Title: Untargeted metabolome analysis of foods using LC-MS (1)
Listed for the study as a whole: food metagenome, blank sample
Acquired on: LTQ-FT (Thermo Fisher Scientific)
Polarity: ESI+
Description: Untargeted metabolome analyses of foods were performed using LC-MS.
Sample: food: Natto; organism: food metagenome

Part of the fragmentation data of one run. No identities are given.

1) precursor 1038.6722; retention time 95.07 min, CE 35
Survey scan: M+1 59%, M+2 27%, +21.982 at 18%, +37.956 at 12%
peaks <- data.frame(moz = c(437.1905, 510.4516, 580.0814, 584.3002, 596.1545, 661.2522, 665.2096, 667.5526, 669.5112, 677.5201, 679.5527, 685.4728, 687.4147, 695.6288, 703.4579, 765.7786, 794.5840, 796.3741, 810.5999, 814.6783, 824.2284, 879.5360, 906.7931, 907.5865, 925.6578, 1002.4672, 1020.5408),
  I = c(0.054, 0.041, 0.082, 0.333, 0.075, 0.044, 0.055, 0.068, 0.077, 0.058, 0.089, 0.507, 0.128, 0.042, 0.048, 0.058, 0.072, 0.085, 0.131, 0.114, 0.057, 0.066, 0.072, 0.147, 0.108, 0.126, 1.000))

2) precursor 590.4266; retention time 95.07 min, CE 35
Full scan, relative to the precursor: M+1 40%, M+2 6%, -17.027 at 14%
peaks <- data.frame(moz = c(573.2967),
  I = c(1.000))

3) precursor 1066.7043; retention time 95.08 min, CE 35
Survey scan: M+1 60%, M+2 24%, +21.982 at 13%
peaks <- data.frame(moz = c(382.9288, 442.4136, 496.4857, 509.3973, 555.5382, 590.2799, 591.9917, 608.5400, 626.5275, 685.3927, 686.5229, 689.7697, 690.7283, 708.4503, 726.5566, 804.5782, 823.0612, 836.9036, 838.4753, 839.5145, 889.6772, 918.1793, 918.7975, 936.0504, 954.6150, 1031.7505, 1049.0968, 1049.7487),
  I = c(0.050, 0.062, 0.100, 0.050, 0.085, 0.050, 0.058, 0.058, 0.059, 0.585, 0.445, 0.052, 0.047, 0.125, 0.050, 0.066, 0.053, 0.049, 0.063, 0.144, 0.090, 0.077, 0.052, 0.101, 0.155, 0.178, 0.219, 1.000))

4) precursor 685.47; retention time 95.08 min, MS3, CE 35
peaks <- data.frame(moz = c(199.2159, 201.1808, 227.0829, 229.0094, 297.3314, 326.2871, 328.2250, 395.2540, 413.7173, 423.1932, 439.2706, 440.9666, 441.5703, 455.2556, 459.3384, 507.8870, 509.4149, 526.6236, 536.4280, 550.5583, 554.4304, 562.0237, 589.3688, 639.4536, 648.9638, 667.7361),
  I = c(0.264, 0.085, 0.242, 0.214, 0.059, 0.771, 0.239, 0.317, 0.094, 0.984, 0.123, 0.947, 1.000, 0.365, 0.309, 0.202, 0.116, 0.113, 0.506, 0.204, 0.633, 0.047, 0.082, 0.218, 0.293, 0.314))

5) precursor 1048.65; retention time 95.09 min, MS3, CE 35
peaks <- data.frame(moz = c(685.4756, 689.5759, 705.2510, 804.5090, 860.7257, 871.6099, 889.4274, 1002.6526, 1013.9113, 1020.3341, 1030.6887),
  I = c(0.347, 0.692, 0.896, 0.196, 0.266, 0.134, 0.157, 0.231, 0.125, 0.243, 1.000))

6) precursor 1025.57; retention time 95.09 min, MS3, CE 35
peaks <- data.frame(moz = c(396.0293, 423.2833, 453.4700, 460.0074, 567.2268, 589.3431, 601.9955, 603.0570, 645.4354, 664.9813, 666.4566, 667.7095, 668.7976, 684.2605, 695.4878, 719.5253, 797.9130, 840.5911, 893.6068, 896.7428, 910.4696, 911.5127, 912.5038, 937.8556, 938.7245, 960.7273, 997.5658, 1007.5796),
  I = c(0.853, 0.291, 0.380, 0.213, 0.182, 0.093, 0.183, 0.165, 0.304, 0.255, 0.903, 0.334, 0.311, 1.000, 0.248, 0.085, 0.323, 0.161, 0.271, 0.063, 0.188, 0.139, 0.628, 0.360, 0.306, 0.139, 0.348, 0.255))

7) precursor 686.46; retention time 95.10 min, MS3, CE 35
peaks <- data.frame(moz = c(227.1184, 227.9125, 229.9231, 327.5002, 328.2806, 341.7475, 396.2301, 423.1746, 424.3978, 441.1941, 442.2155, 455.1516, 459.3242, 460.4034, 508.4559, 509.1826, 510.2681, 527.4437, 536.2911, 537.3682, 550.1981, 554.6826, 555.4335, 573.7001, 583.4418, 622.9734, 667.8503, 668.5604),
  I = c(0.205, 0.075, 0.129, 0.145, 0.067, 0.090, 0.451, 0.259, 0.145, 0.842, 1.000, 0.322, 0.111, 0.300, 0.297, 0.084, 0.112, 0.135, 0.229, 0.389, 0.191, 0.241, 0.259, 0.278, 0.177, 0.066, 0.249, 0.473))

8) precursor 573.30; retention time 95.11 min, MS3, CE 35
peaks <- data.frame(moz = c(173.0119, 199.1131, 220.8954, 235.0267, 244.9957, 247.1891, 252.9089, 255.0556, 279.2077, 289.2693, 291.2375, 296.6113, 316.7291, 317.3399, 323.2156, 335.2182, 343.1600, 359.2289, 403.2047, 441.3462, 447.2136, 485.2354, 529.3080, 554.6801, 555.3930, 562.4147),
  I = c(0.044, 0.043, 0.090, 0.260, 0.045, 0.173, 0.101, 0.140, 0.045, 0.042, 1.000, 0.047, 0.051, 0.047, 0.096, 0.589, 0.057, 0.278, 0.117, 0.072, 0.686, 0.157, 0.253, 0.054, 0.106, 0.044))

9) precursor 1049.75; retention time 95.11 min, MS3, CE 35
peaks <- data.frame(moz = c(277.7727, 382.0443, 449.4421, 536.3235, 554.4738, 571.5167, 578.3309, 591.3801, 608.3604, 610.6250, 667.6510, 668.6937, 678.2007, 686.4287, 704.3617, 803.6377, 804.9714, 821.5426, 823.3807, 837.9757, 872.3801, 873.4952, 890.6583, 916.9558, 918.7239, 934.5835, 936.5637, 1031.5203),
  I = c(0.456, 0.379, 0.154, 0.262, 0.194, 0.483, 0.192, 0.697, 0.169, 0.245, 0.442, 0.357, 0.182, 0.885, 0.246, 0.154, 0.230, 0.182, 0.704, 0.154, 0.264, 0.291, 0.425, 0.207, 1.000, 0.194, 0.337, 0.799))

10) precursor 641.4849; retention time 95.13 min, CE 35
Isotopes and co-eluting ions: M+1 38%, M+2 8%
peaks <- data.frame(moz = c(398.2851, 412.3742, 426.2814, 440.2840, 443.3784, 454.3336, 471.3900, 503.9619),
  I = c(0.107, 0.072, 1.000, 0.393, 0.066, 0.505, 0.100, 0.066))

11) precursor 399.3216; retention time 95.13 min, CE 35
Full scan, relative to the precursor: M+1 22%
peaks <- data.frame(moz = c(128.9493, 129.9274, 147.0670, 253.0901, 381.2664, 382.2150),
  I = c(0.190, 0.395, 0.126, 0.042, 0.797, 1.000))

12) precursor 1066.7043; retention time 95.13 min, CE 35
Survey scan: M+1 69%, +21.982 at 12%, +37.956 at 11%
peaks <- data.frame(moz = c(382.3259, 395.3757, 495.2099, 496.1072, 536.2667, 558.8457, 609.5898, 626.3470, 667.3222, 685.4678, 686.5503, 707.4313, 708.4112, 719.5203, 805.6460, 839.5171, 908.4716, 910.5714, 918.2507, 935.5001, 936.5562, 981.2511, 1001.9094, 1031.5366, 1040.0371, 1048.4612, 1049.2094, 1049.8153),
  I = c(0.078, 0.072, 0.095, 0.075, 0.079, 0.067, 0.128, 0.068, 0.062, 0.586, 0.560, 0.139, 0.181, 0.084, 0.070, 0.229, 0.055, 0.056, 0.062, 0.130, 0.260, 0.084, 0.058, 0.182, 0.057, 0.066, 0.302, 1.000))
